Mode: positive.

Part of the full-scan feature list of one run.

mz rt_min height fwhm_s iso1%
130.971 0.10 4.8e1 7 -
113.965 0.14 4.8e1 4 -
158.964 0.26 6.9e1 12 -
141.962 0.32 1.3e2 33 -
158.965 0.53 6.6e1 11 -
158.963 0.62 7.1e1 4 -
128.957 0.63 3.9e1 25 -
146.169 0.68 7.1e1 3 -
200.977 0.70 2.2e2 4 -
640.891 0.70 1.8e2 3 -
225.990 0.70 1.5e2 3 -
151.038 0.70 1.4e2 4 -
128.022 0.70 1.3e2 5 -
382.934 0.70 1.2e2 4 -
555.864 0.70 4.8e1 4 -
612.900 0.70 4.7e1 3 -
327.909 0.70 4.6e1 4 -
100.028 0.70 4.3e1 3 -
223.992 0.71 3.9e2 4 -
182.966 0.71 2.9e2 4 -
254.945 0.71 2.7e2 3 -
111.012 0.71 2.7e2 5 -
112.009 0.71 2.6e2 5 8
213.919 0.71 2.5e2 4 -
671.846 0.71 1.6e2 4 64
641.887 0.71 1.5e2 3 -
224.994 0.71 1.4e2 4 -
670.850 0.71 1.3e2 3 -
112.972 0.71 1.1e2 4 -
642.883 0.71 1.1e2 3 -
114.991 0.71 1.0e2 5 -
184.965 0.71 1.0e2 4 -
231.932 0.71 9.2e1 4 -
700.812 0.71 7.3e1 4 -
441.884 0.71 6.3e1 4 -
270.950 0.71 5.6e1 3 -
701.799 0.71 5.3e1 3 -
557.862 0.71 4.6e1 2 -
443.876 0.71 3.9e1 4 -
299.908 0.72 1.1e2 4 -
643.866 0.72 6.6e1 4 -
214.919 0.72 5.9e1 4 -
140.964 0.73 3.2e2 4 -
426.831 0.77 2.1e2 3 -
678.711 0.77 1.3e2 3 -
494.812 0.77 1.1e2 3 -
696.688 0.77 8.7e1 2 -
662.745 0.77 8.4e1 3 -
680.722 0.77 8.3e1 2 -
830.664 0.77 7.1e1 3 -
578.777 0.77 6.3e1 3 -
510.790 0.78 2.3e2 3 -
512.791 0.78 1.1e2 5 -
762.673 0.78 1.1e2 4 -
848.640 0.78 7.8e1 3 -
428.830 0.78 5.7e1 3 -
274.878 0.79 6.5e2 4 -
526.765 0.79 5.0e2 3 -
442.803 0.79 4.0e2 3 -
528.765 0.79 2.5e2 4 -
190.916 0.79 2.4e2 3 -
460.779 0.79 2.2e2 3 -
358.841 0.79 1.8e2 3 -
276.879 0.79 1.7e2 3 -
380.777 0.79 1.5e2 2 -
610.724 0.79 1.5e2 3 -
594.759 0.79 1.2e2 3 -
1014.560 0.79 7.6e1 2 -
932.592 0.79 7.4e1 4 -
802.581 0.79 4.4e1 3 -
290.850 0.79 2.7e3 3 -
122.925 0.79 9.9e2 4 -
292.851 0.79 8.4e2 3 -
542.740 0.79 6.3e2 3 -
458.778 0.79 5.4e2 3 -
208.889 0.79 4.8e2 3 -
124.926 0.79 1.9e2 3 -
694.694 0.79 1.4e2 4 -
291.858 0.79 1.2e2 3 -
294.848 0.79 1.1e2 3 -
864.622 0.79 8.6e1 3 -
780.644 0.79 7.5e1 4 -
448.765 0.79 7.5e1 3 -
954.571 0.79 5.5e1 4 -
1282.414 0.79 5.0e1 3 -
916.602 0.79 4.9e1 3 -
796.623 0.79 4.3e1 3 -
212.853 0.81 2.7e2 3 -
185.037 0.82 4.2e2 2 -
171.020 0.82 4.0e2 2 -
175.124 0.82 1.2e2 2 -
196.877 0.82 4.4e1 5 -
184.077 0.83 1.5e2 3 -
174.898 0.83 1.3e2 3 -
147.079 0.84 2.2e2 4 -
258.115 0.85 1.3e2 4 -
130.050 0.85 3.9e2 4 7
104.072 0.85 1.1e2 3 -
102.056 0.85 9.5e1 3 -
177.063 0.86 4.4e1 4 -
